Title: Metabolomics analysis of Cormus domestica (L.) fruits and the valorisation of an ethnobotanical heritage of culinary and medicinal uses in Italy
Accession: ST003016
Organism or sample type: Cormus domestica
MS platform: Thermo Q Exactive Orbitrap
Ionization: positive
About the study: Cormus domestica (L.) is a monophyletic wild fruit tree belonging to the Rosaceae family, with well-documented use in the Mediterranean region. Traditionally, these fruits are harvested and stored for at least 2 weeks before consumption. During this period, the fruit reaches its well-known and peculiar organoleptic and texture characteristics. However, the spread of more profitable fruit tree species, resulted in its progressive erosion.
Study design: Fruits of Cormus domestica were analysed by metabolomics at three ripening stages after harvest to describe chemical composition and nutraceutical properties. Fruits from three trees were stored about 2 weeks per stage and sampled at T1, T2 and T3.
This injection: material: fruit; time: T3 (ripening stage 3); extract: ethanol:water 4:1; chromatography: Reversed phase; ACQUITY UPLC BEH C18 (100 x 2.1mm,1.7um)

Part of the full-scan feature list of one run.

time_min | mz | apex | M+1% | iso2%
1.63 | 201.109 | 1.2e6 | - | -
1.64 | 130.965 | 9.5e5 | - | -
1.67 | 172.977 | 2.3e6 | - | -
1.67 | 130.965 | 9.8e5 | - | -
1.67 | 121.007 | 1.1e6 | - | -
1.67 | 232.118 | 9.3e5 | - | -
1.68 | 159.013 | 3.6e6 | - | -
1.68 | 144.997 | 1.5e6 | - | -
1.69 | 120.981 | 1.9e6 | - | -
1.69 | 130.965 | 9.4e5 | - | -
1.71 | 262.165 | 1.2e6 | 13 | -
1.74 | 120.981 | 1.6e6 | - | -
1.77 | 244.202 | 1.8e6 | 15 | -
1.80 | 120.981 | 2.1e6 | - | -
1.81 | 141.054 | 1.0e6 | - | -
1.81 | 187.008 | 1.3e6 | - | -
1.82 | 102.970 | 4.0e6 | - | -
1.82 | 148.976 | 1.1e6 | - | -
1.86 | 120.981 | 1.8e6 | - | -
1.87 | 183.063 | 7.8e6 | 8 | -
1.87 | 125.060 | 2.5e6 | - | -
1.87 | 161.081 | 9.4e5 | - | -
1.88 | 143.070 | 1.2e6 | - | -
1.90 | 120.981 | 1.8e6 | - | -
1.92 | 136.112 | 3.3e6 | 10 | -
1.93 | 149.002 | 2.1e6 | - | -
1.93 | 172.992 | 1.8e6 | - | -
1.93 | 130.965 | 9.9e5 | - | -
1.95 | 120.081 | 8.2e6 | 9 | -
1.97 | 120.981 | 1.9e6 | - | -
1.98 | 225.073 | 1.4e6 | - | -
1.99 | 329.120 | 1.0e6 | - | -
1.99 | 220.118 | 9.9e5 | - | -
2.00 | 120.981 | 1.9e6 | - | -
2.02 | 177.956 | 9.8e5 | - | -
2.02 | 138.091 | 7.3e6 | 9 | -
2.07 | 120.981 | 2.1e6 | - | -
2.10 | 130.965 | 9.2e5 | - | -
2.11 | 149.961 | 2.7e6 | - | -
2.11 | 111.023 | 1.5e6 | - | -
2.11 | 120.981 | 2.0e6 | - | -
2.17 | 120.981 | 1.6e6 | - | -
2.19 | 120.981 | 1.8e6 | - | -
2.22 | 130.965 | 9.9e5 | - | -
2.24 | 161.969 | 1.2e6 | - | -
2.27 | 130.965 | 1.0e6 | - | -
2.30 | 311.074 | 2.5e6 | 14 | -
2.30 | 289.092 | 9.4e5 | - | -
2.32 | 130.965 | 1.0e6 | - | -
2.40 | 143.959 | 1.0e6 | - | -
2.41 | 120.981 | 1.9e6 | - | -
2.45 | 339.105 | 3.7e6 | 15 | -
2.45 | 137.060 | 3.1e6 | 10 | -
2.47 | 150.969 | 2.2e6 | - | -
2.47 | 181.987 | 1.6e6 | - | -
2.49 | 323.074 | 1.1e6 | 18 | -
2.53 | 116.986 | 5.2e6 | - | -
2.54 | 355.100 | 1.4e6 | 16 | -
2.56 | 120.981 | 1.8e6 | - | -
2.57 | 146.060 | 9.3e5 | - | -
2.62 | 178.122 | 1.4e6 | 13 | -
2.64 | 220.118 | 5.8e6 | 10 | -
2.64 | 222.149 | 2.7e6 | 14 | -
2.64 | 242.100 | 2.2e6 | 10 | -
2.64 | 169.049 | 2.2e6 | 9 | -
2.64 | 348.129 | 1.9e6 | 17 | -
2.65 | 140.068 | 1.5e6 | - | -
2.65 | 157.083 | 1.5e6 | - | -
2.66 | 353.084 | 4.4e6 | 14 | -
2.69 | 116.986 | 6.1e6 | - | -
2.71 | 139.075 | 9.9e5 | - | -
2.72 | 111.044 | 6.5e6 | 8 | -
2.72 | 116.986 | 6.0e6 | - | -
2.74 | 323.110 | 2.3e6 | 15 | -
2.76 | 116.986 | 6.2e6 | - | -
2.76 | 122.096 | 5.8e6 | - | -
2.77 | 211.094 | 2.3e6 | 10 | -
2.78 | 231.084 | 1.4e6 | - | -
2.80 | 206.139 | 1.1e6 | - | -
2.80 | 226.547 | 1.0e6 | - | -
2.81 | 111.080 | 1.3e6 | - | -
2.81 | 243.120 | 1.2e6 | - | -
2.82 | 116.986 | 5.7e6 | - | -
2.82 | 217.104 | 4.6e6 | 8 | -
2.82 | 195.123 | 2.2e6 | - | -
2.82 | 240.180 | 1.5e6 | - | -
2.83 | 370.113 | 3.0e6 | 19 | -
2.83 | 375.068 | 4.7e6 | 19 | -
2.83 | 372.129 | 3.8e6 | 17 | -
2.83 | 143.034 | 2.5e6 | - | -
2.83 | 193.071 | 2.0e6 | - | -
2.83 | 179.034 | 1.3e6 | - | -
2.84 | 172.978 | 1.6e6 | - | -
2.84 | 163.033 | 1.4e6 | - | -
2.84 | 120.981 | 1.0e6 | - | -
2.85 | 138.091 | 9.7e5 | - | -
2.86 | 136.112 | 2.6e6 | 8 | -
2.86 | 194.117 | 2.4e6 | - | -
2.86 | 318.155 | 1.9e6 | - | -
2.87 | 116.986 | 6.0e6 | - | -
2.89 | 183.099 | 3.8e6 | 9 | -
2.89 | 143.107 | 1.8e6 | - | -
2.89 | 161.117 | 1.0e6 | - | -
2.90 | 216.123 | 2.4e6 | 11 | -
2.91 | 143.034 | 2.5e6 | - | -
2.91 | 120.981 | 1.0e6 | - | -
2.92 | 135.044 | 6.0e6 | 8 | -
2.92 | 400.160 | 2.9e6 | 18 | -
2.92 | 439.055 | 1.2e6 | 21 | -
2.92 | 551.123 | 1.0e6 | 55 | -
2.92 | 731.179 | 7.8e6 | 36 | 10
2.92 | 374.076 | 1.9e6 | 42 | -
2.92 | 454.019 | 1.8e6 | - | -
2.93 | 181.049 | 8.4e6 | 10 | -
2.93 | 393.058 | 3.1e6 | 18 | -
2.93 | 143.034 | 2.4e6 | - | -
2.93 | 371.097 | 1.7e6 | 23 | -
2.93 | 455.026 | 1.3e6 | 22 | 41
2.93 | 353.087 | 6.6e6 | 18 | 15
2.94 | 303.105 | 2.3e6 | 14 | -
2.94 | 168.065 | 1.1e6 | - | -
2.95 | 334.149 | 2.9e6 | 16 | -
2.96 | 339.105 | 6.0e6 | 16 | -
2.96 | 171.062 | 1.3e6 | - | -
2.97 | 143.034 | 2.5e6 | 7 | -
2.98 | 157.083 | 3.8e6 | 7 | -
2.99 | 116.986 | 7.5e6 | - | -
2.99 | 332.134 | 2.3e6 | 15 | -
2.99 | 337.089 | 2.3e6 | 17 | -
3.01 | 120.981 | 1.3e6 | - | -
3.01 | 116.986 | 8.7e6 | - | -
3.01 | 104.963 | 2.1e6 | - | -
3.01 | 180.102 | 1.4e6 | - | -
3.01 | 258.181 | 1.1e6 | - | -
3.01 | 280.163 | 1.1e6 | - | -
3.01 | 160.960 | 9.9e5 | - | -
3.01 | 112.966 | 9.3e5 | - | -
3.02 | 211.057 | 1.2e6 | - | -
3.04 | 153.052 | 8.4e6 | 6 | -
3.04 | 113.060 | 7.4e6 | 6 | -
3.04 | 131.070 | 1.4e6 | - | -
3.05 | 116.986 | 7.7e6 | - | -
3.05 | 183.099 | 3.0e6 | 8 | -
3.06 | 301.126 | 1.1e6 | 15 | -
3.07 | 116.986 | 8.2e6 | - | -
3.07 | 222.149 | 2.3e6 | 14 | -
3.07 | 143.107 | 1.2e6 | - | -
3.07 | 209.089 | 1.1e6 | - | -
3.08 | 227.125 | 1.4e6 | - | -
3.09 | 204.159 | 1.2e6 | - | -
3.10 | 369.115 | 1.4e6 | 20 | -
3.10 | 167.070 | 9.4e5 | - | -
3.11 | 141.091 | 7.9e6 | 9 | -
3.12 | 123.080 | 2.6e6 | 9 | -
3.12 | 325.092 | 1.7e6 | 19 | -
3.12 | 246.170 | 4.7e6 | 11 | -
3.12 | 223.094 | 4.3e6 | 11 | -
3.12 | 365.084 | 1.1e6 | 19 | -
3.13 | 183.102 | 2.7e6 | 12 | -
3.14 | 253.152 | 2.6e6 | 11 | -
3.14 | 125.060 | 2.1e6 | - | -
3.14 | 231.170 | 2.1e6 | 13 | -
3.14 | 272.197 | 1.1e6 | - | -
3.14 | 309.094 | 9.5e5 | - | -
3.15 | 116.986 | 8.6e6 | - | -
3.15 | 232.154 | 5.4e6 | 13 | -
3.15 | 127.075 | 1.5e6 | - | -
3.16 | 109.065 | 3.5e6 | 8 | -
3.17 | 204.123 | 5.9e6 | 9 | -
3.17 | 187.097 | 1.9e6 | 11 | -
3.17 | 225.052 | 1.2e6 | - | -
3.17 | 179.067 | 2.8e6 | 9 | -
3.17 | 168.065 | 1.1e6 | - | -
3.18 | 97.065 | 1.1e6 | - | -
3.18 | 183.099 | 1.1e6 | - | -
3.19 | 116.986 | 8.6e6 | - | -
3.19 | 102.091 | 5.4e6 | 6 | -
3.19 | 226.191 | 1.7e6 | 13 | -
3.20 | 185.115 | 6.0e6 | 7 | -
3.20 | 119.019 | 1.9e6 | - | -
3.20 | 158.963 | 1.8e6 | - | -
3.21 | 127.112 | 4.3e6 | 10 | -
3.21 | 145.122 | 2.8e6 | 9 | -
3.21 | 163.133 | 1.7e6 | - | -
3.21 | 146.060 | 1.1e6 | - | -
3.22 | 227.079 | 1.5e6 | 13 | -
3.22 | 139.073 | 1.2e6 | - | -
3.23 | 229.141 | 9.9e5 | - | -
3.26 | 383.095 | 1.2e6 | - | -
3.28 | 83.085 | 5.8e6 | 7 | -
3.28 | 101.096 | 2.9e6 | 8 | -
3.28 | 135.101 | 1.6e6 | - | -
3.28 | 157.083 | 4.3e6 | 6 | -
3.29 | 140.068 | 2.1e6 | - | -
3.29 | 119.107 | 1.9e6 | - | -
3.31 | 335.110 | 1.2e6 | 17 | -
3.32 | 133.065 | 2.9e6 | 10 | -
3.32 | 157.086 | 2.6e6 | 10 | -
3.32 | 143.034 | 2.4e6 | - | -
3.32 | 220.154 | 2.1e6 | 10 | -
3.32 | 241.104 | 1.3e6 | - | -
3.32 | 97.065 | 1.2e6 | - | -
3.33 | 115.075 | 2.7e6 | - | -
3.33 | 125.023 | 1.1e6 | - | -
3.35 | 236.164 | 4.4e6 | 15 | -
3.36 | 163.133 | 8.5e6 | 9 | -
3.36 | 208.191 | 1.2e6 | - | -
3.37 | 347.240 | 9.8e5 | - | -
3.38 | 229.104 | 1.2e6 | - | -
3.39 | 301.126 | 2.9e6 | 13 | -
3.39 | 231.170 | 1.9e6 | 14 | -
3.39 | 347.167 | 1.4e6 | - | -
3.40 | 163.976 | 8.8e6 | - | -
3.40 | 83.085 | 3.1e6 | 7 | -
3.40 | 136.073 | 2.9e6 | - | -
3.40 | 101.096 | 1.3e6 | - | -
3.40 | 151.075 | 1.2e6 | - | -
3.41 | 141.088 | 1.5e6 | - | -
3.42 | 353.120 | 1.5e6 | 16 | -
3.43 | 303.141 | 2.7e6 | 14 | -
3.44 | 251.089 | 1.7e6 | 10 | -
3.44 | 274.165 | 1.3e6 | - | -
3.45 | 181.047 | 1.2e6 | - | -
3.46 | 181.083 | 2.3e6 | 8 | -
3.47 | 143.034 | 2.2e6 | - | -
3.48 | 134.996 | 4.5e6 | - | -
3.50 | 339.107 | 5.5e6 | 18 | -
3.50 | 361.089 | 4.0e6 | 19 | -
3.50 | 147.044 | 8.5e6 | 9 | -
3.50 | 213.073 | 2.4e6 | 9 | -
3.50 | 183.099 | 1.6e6 | - | -
3.51 | 173.081 | 1.1e6 | - | -
3.51 | 155.070 | 1.0e6 | - | -
3.52 | 323.110 | 9.9e5 | - | -
3.52 | 195.099 | 1.7e6 | - | -
3.52 | 165.052 | 1.0e6 | - | -
3.52 | 305.065 | 9.7e5 | - | -
3.53 | 303.141 | 3.1e6 | 12 | -
3.53 | 275.110 | 1.9e6 | 10 | -
3.54 | 261.131 | 4.6e6 | 10 | -
3.54 | 284.207 | 1.7e6 | - | -
3.55 | 173.029 | 5.4e6 | - | -
3.55 | 239.149 | 2.4e6 | - | -
3.55 | 193.047 | 1.5e6 | - | -
3.56 | 171.065 | 2.5e6 | 8 | -
3.56 | 163.039 | 3.5e6 | 10 | -
3.56 | 377.084 | 9.3e5 | - | -
3.59 | 246.170 | 1.0e6 | - | -
3.59 | 223.094 | 4.7e6 | 10 | -
3.60 | 141.091 | 2.6e6 | 9 | -
3.60 | 123.080 | 2.0e6 | 9 | -
3.60 | 225.052 | 1.2e6 | - | -
3.60 | 332.170 | 3.2e6 | 16 | -
3.60 | 187.096 | 2.3e6 | - | -
3.60 | 353.099 | 9.3e5 | - | -
3.61 | 109.065 | 3.8e6 | 7 | -
3.62 | 133.065 | 3.6e6 | 10 | -
3.62 | 330.154 | 1.2e6 | 17 | -
3.62 | 153.054 | 1.1e6 | - | -
3.63 | 335.110 | 3.5e6 | 17 | -
3.64 | 155.070 | 4.3e6 | 9 | -
3.64 | 190.107 | 3.4e6 | 8 | -
3.64 | 137.060 | 2.1e6 | - | -
3.64 | 427.157 | 9.4e5 | - | -
3.64 | 173.081 | 7.4e6 | 9 | -
3.65 | 127.075 | 4.0e6 | 8 | -
3.65 | 218.138 | 2.0e6 | 11 | -
3.65 | 446.178 | 9.3e5 | 32 | -
3.66 | 239.089 | 1.2e6 | - | -
3.67 | 421.168 | 2.6e6 | 16 | -
3.67 | 225.073 | 1.1e6 | - | -
3.68 | 357.286 | 5.4e6 | 19 | -
3.68 | 305.065 | 4.4e6 | 17 | -
3.68 | 489.100 | 2.1e6 | 22 | -
3.68 | 309.094 | 1.9e6 | 13 | -
3.68 | 227.125 | 1.2e6 | - | -
3.68 | 379.268 | 1.1e6 | - | -
3.68 | 287.055 | 1.1e6 | - | -
3.69 | 167.068 | 3.6e6 | 9 | -
3.69 | 145.086 | 2.4e6 | - | -
3.69 | 231.170 | 2.3e6 | 10 | -
3.69 | 251.089 | 2.0e6 | 13 | -
3.69 | 331.102 | 1.4e6 | 14 | -
3.71 | 281.147 | 2.1e6 | - | -
3.71 | 243.170 | 5.6e6 | 12 | -
3.71 | 265.152 | 3.5e6 | 12 | -
3.71 | 297.178 | 3.3e6 | 14 | -
3.71 | 259.165 | 1.5e6 | - | -
3.71 | 283.163 | 1.1e6 | - | -
3.72 | 171.065 | 1.5e6 | - | -
3.72 | 229.141 | 1.5e6 | - | -
3.74 | 134.996 | 4.7e6 | - | -
3.74 | 365.120 | 1.0e6 | - | -
3.75 | 259.115 | 5.6e6 | 12 | -
3.75 | 143.034 | 2.2e6 | - | -
3.75 | 254.160 | 9.5e5 | - | -
3.76 | 294.179 | 4.6e6 | 14 | -
3.76 | 272.197 | 2.4e6 | 14 | -
3.76 | 353.120 | 2.0e6 | 17 | -
3.76 | 233.078 | 1.1e6 | - | -
3.77 | 123.044 | 2.0e6 | - | -
3.77 | 377.084 | 7.2e6 | 18 | 3
3.77 | 163.039 | 7.0e6 | 10 | -
3.77 | 303.141 | 2.7e6 | 12 | -
3.77 | 365.084 | 1.3e6 | 18 | -
3.78 | 181.049 | 1.6e6 | - | -
3.78 | 309.131 | 1.0e6 | - | -
3.79 | 141.088 | 3.1e6 | 7 | -
3.79 | 83.085 | 2.8e6 | - | -
3.79 | 579.149 | 2.2e6 | 33 | -
3.80 | 206.154 | 9.6e5 | - | -
3.81 | 183.065 | 1.1e6 | - | -
3.81 | 197.114 | 9.3e5 | - | -
3.82 | 143.034 | 2.0e6 | - | -
3.82 | 313.162 | 1.9e6 | 15 | -
3.82 | 269.136 | 1.2e6 | - | -
3.82 | 435.183 | 1.1e6 | 18 | -
3.82 | 248.149 | 1.0e6 | - | -
3.83 | 225.073 | 2.0e6 | - | -
3.84 | 229.141 | 1.1e6 | - | -
3.85 | 195.062 | 2.1e6 | - | -
3.85 | 155.070 | 1.7e6 | - | -
3.85 | 173.081 | 1.3e6 | - | -
3.86 | 220.154 | 8.5e6 | 10 | -
3.86 | 115.075 | 3.6e6 | 6 | -
3.86 | 97.065 | 1.5e6 | - | -
3.86 | 213.052 | 1.4e6 | - | -
3.86 | 271.115 | 1.2e6 | - | -
3.86 | 317.136 | 1.1e6 | - | -
3.86 | 157.086 | 4.9e6 | 8 | -
3.86 | 143.034 | 1.9e6 | - | -
3.87 | 367.100 | 4.5e6 | 16 | -
3.87 | 362.144 | 3.2e6 | 17 | -
3.87 | 323.110 | 1.6e6 | 15 | -
3.87 | 209.153 | 9.8e5 | - | -
3.88 | 265.104 | 1.7e6 | - | -
3.88 | 177.054 | 4.7e6 | 12 | -
3.88 | 203.128 | 1.1e6 | - | -
3.89 | 369.118 | 3.4e6 | 18 | -
3.89 | 391.100 | 2.2e6 | 20 | -
3.89 | 99.080 | 1.4e6 | - | -
3.89 | 168.065 | 1.4e6 | - | -
3.89 | 185.117 | 1.3e6 | - | -
3.89 | 189.112 | 9.7e5 | - | -
3.89 | 211.094 | 8.1e6 | 10 | -
3.89 | 225.109 | 3.9e6 | 12 | -
3.89 | 213.112 | 3.8e6 | 12 | -
3.89 | 281.136 | 3.2e6 | 12 | -
3.89 | 206.139 | 1.6e6 | - | -
3.89 | 234.170 | 1.2e6 | - | -
3.90 | 235.094 | 4.8e6 | 13 | -
3.90 | 258.170 | 3.9e6 | 14 | -
3.91 | 299.146 | 1.0e6 | - | -
3.92 | 250.180 | 5.3e6 | 19 | -
3.92 | 290.196 | 3.5e6 | 12 | 14
3.93 | 227.128 | 4.5e6 | 12 | -
3.93 | 160.073 | 1.1e6 | - | -
3.93 | 253.104 | 1.7e6 | 12 | -
3.93 | 288.180 | 1.2e6 | - | -
3.94 | 304.212 | 1.1e6 | 24 | -
3.95 | 295.115 | 1.9e6 | 15 | -
3.95 | 281.147 | 1.7e6 | - | -
3.95 | 165.052 | 1.1e6 | - | -
3.95 | 318.191 | 9.9e5 | - | -
3.96 | 195.065 | 3.3e6 | 12 | -
3.96 | 125.060 | 1.9e6 | - | -
3.96 | 285.131 | 9.9e5 | - | -
3.96 | 239.125 | 9.5e5 | - | -
3.97 | 196.094 | 1.8e6 | - | -
3.97 | 197.114 | 1.2e6 | - | -
3.97 | 181.049 | 1.1e6 | - | -
3.97 | 367.136 | 7.6e6 | 18 | -
3.97 | 362.181 | 1.6e6 | 18 | -
3.98 | 239.089 | 2.8e6 | 11 | -
3.98 | 143.034 | 1.8e6 | - | -
3.98 | 387.162 | 1.7e6 | 16 | -
3.99 | 349.089 | 7.0e6 | 15 | -
3.99 | 344.134 | 5.4e6 | 17 | -
3.99 | 323.110 | 1.7e6 | 14 | -
3.99 | 165.055 | 1.7e6 | - | -
3.99 | 213.076 | 1.1e6 | - | -
3.99 | 185.081 | 8.4e6 | 11 | -
3.99 | 347.133 | 2.0e6 | 16 | -
3.99 | 147.044 | 1.6e6 | - | -
4.00 | 369.115 | 3.4e6 | 17 | -
4.00 | 179.070 | 1.8e6 | - | -
4.00 | 305.157 | 5.6e6 | 13 | -
4.00 | 124.076 | 2.2e6 | - | -
4.00 | 319.136 | 2.0e6 | 13 | -
4.00 | 283.175 | 1.9e6 | 12 | -
4.00 | 281.099 | 1.6e6 | 14 | -
4.00 | 328.233 | 1.4e6 | - | -
4.01 | 313.162 | 3.1e6 | 14 | -
4.01 | 300.202 | 2.8e6 | 13 | -
4.01 | 314.181 | 1.0e6 | - | -
4.02 | 290.196 | 5.3e6 | 12 | -
4.02 | 262.165 | 2.1e6 | 14 | -
4.02 | 143.034 | 1.9e6 | - | -
4.02 | 245.138 | 1.9e6 | 13 | -
4.03 | 455.152 | 7.7e6 | 23 | 3
